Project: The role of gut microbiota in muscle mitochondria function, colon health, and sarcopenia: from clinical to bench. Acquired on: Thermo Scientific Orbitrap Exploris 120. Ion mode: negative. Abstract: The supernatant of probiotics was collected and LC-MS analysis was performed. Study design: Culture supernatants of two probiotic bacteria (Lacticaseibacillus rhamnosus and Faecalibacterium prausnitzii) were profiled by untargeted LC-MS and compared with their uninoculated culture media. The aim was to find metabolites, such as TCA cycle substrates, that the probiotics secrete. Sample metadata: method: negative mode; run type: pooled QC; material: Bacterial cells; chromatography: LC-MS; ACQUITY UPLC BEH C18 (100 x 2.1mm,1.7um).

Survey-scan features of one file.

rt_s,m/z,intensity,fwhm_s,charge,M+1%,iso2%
181,696.4,5.1e6,3,1,39,-
181,355.2,4.8e6,3,-,-,-
181,704.3,4.5e6,3,1,40,-
181,615.3,4.2e6,3,1,40,-
181,349.2,4.1e6,3,-,-,-
181,551.3,3.3e6,3,1,25,-
182,308.1,1.1e8,3,1,12,2
182,180.1,4.5e7,3,1,11,-
183,128.0,2.2e8,3,1,5,-
184,226.0,4.2e6,3,-,-,-
184,278.0,2.8e6,3,-,-,-
185,252.1,5.6e6,3,-,-,-
185,173.1,5.1e6,5,-,-,-
185,229.1,3.7e6,3,-,-,-
185,214.0,3.2e6,4,-,-,-
185,157.0,7.4e7,3,1,7,12
187,352.9,2.2e7,3,1,9,22
187,114.1,2.2e7,3,1,5,-
187,450.9,1.7e7,3,1,12,-
187,212.0,1.4e7,3,1,8,-
187,548.9,8.5e6,3,1,14,-
187,255.0,8.4e6,4,1,7,16
187,646.9,5.2e6,3,1,15,-
187,452.9,5.1e6,3,-,-,-
187,408.0,3.2e6,3,1,34,22
187,550.9,3.1e6,3,1,15,17
189,156.1,5.4e6,3,-,-,-
189,253.1,1.0e7,3,1,19,-
189,199.1,4.0e6,3,1,9,-
189,230.1,3.0e6,3,1,8,12
189,299.1,3.0e6,2,-,-,-
190,179.1,2.6e7,4,-,-,-
190,119.0,2.5e7,3,1,4,1
190,189.1,1.1e7,3,-,-,-
190,345.2,1.0e7,3,1,15,-
190,185.1,8.3e6,3,1,9,29
190,426.2,6.5e6,3,1,22,-
190,135.0,5.7e6,5,1,4,-
190,241.1,5.6e6,3,1,12,-
190,149.0,5.3e6,4,1,7,-
190,749.4,5.1e6,6,1,41,-
190,292.1,4.4e6,4,1,14,8
190,349.2,4.1e6,3,1,17,-
190,412.2,3.3e6,3,1,16,-
191,506.2,1.9e7,3,1,24,5
191,343.2,3.9e6,3,-,-,-
191,258.1,2.7e6,3,1,11,-
191,561.3,2.8e6,5,1,9,-
192,219.1,1.5e7,3,1,9,-
192,672.3,1.3e7,4,1,38,9
192,301.2,5.6e6,3,1,12,-
192,560.8,4.8e6,5,1,21,-
192,523.3,3.7e6,5,1,28,-
192,300.1,2.9e6,3,-,-,-
193,159.1,8.0e6,3,-,-,-
194,189.1,1.9e7,3,1,8,-
194,173.1,2.7e6,3,-,-,-
195,260.1,8.2e6,3,1,10,-
195,304.0,4.7e6,3,1,9,-
195,215.1,6.6e7,3,1,9,1
195,553.2,1.0e7,3,1,31,7
195,344.0,1.0e7,3,1,11,-
195,431.1,9.3e6,3,1,17,-
195,287.1,6.6e6,3,1,13,-
195,442.2,6.5e6,3,1,21,4
196,756.4,2.1e7,3,1,41,10
196,315.1,1.2e7,3,1,14,-
196,489.2,9.9e6,3,1,26,4
196,470.2,5.0e6,3,1,23,-
196,341.0,3.8e6,3,1,11,-
199,257.1,3.9e7,3,1,13,1
199,265.1,6.3e6,2,1,11,-
199,185.1,4.7e6,3,1,7,-
199,344.2,4.0e6,3,-,-,-
199,395.2,3.3e6,3,-,-,-
199,396.2,3.1e6,3,1,25,-
199,286.2,2.8e6,5,-,-,-
199,256.1,1.5e7,2,-,-,-
199,244.1,5.4e6,3,1,12,-
199,200.1,4.9e6,3,-,-,-
199,229.1,4.7e6,3,-,-,-
199,358.2,3.5e6,5,-,-,-
200,149.0,7.3e6,3,1,5,-
201,473.2,1.1e7,3,1,25,-
201,205.1,6.6e6,3,1,7,10
201,728.3,5.8e6,3,1,44,13
201,165.0,5.1e6,3,1,6,3
201,271.1,3.0e6,3,1,17,-
202,145.1,5.8e6,3,1,5,-
202,172.0,3.8e6,2,-,-,-
202,643.3,3.0e6,3,1,29,9
203,179.1,4.3e7,2,1,19,-
203,819.4,5.9e6,3,1,43,-
203,290.1,4.8e6,4,-,-,-
203,242.1,4.1e6,3,-,-,-
203,657.3,3.4e6,3,1,37,-
203,370.1,3.3e6,3,1,15,-
203,409.2,8.1e6,3,1,13,-
203,161.0,6.6e6,3,1,6,-
203,175.1,4.7e6,4,-,-,-
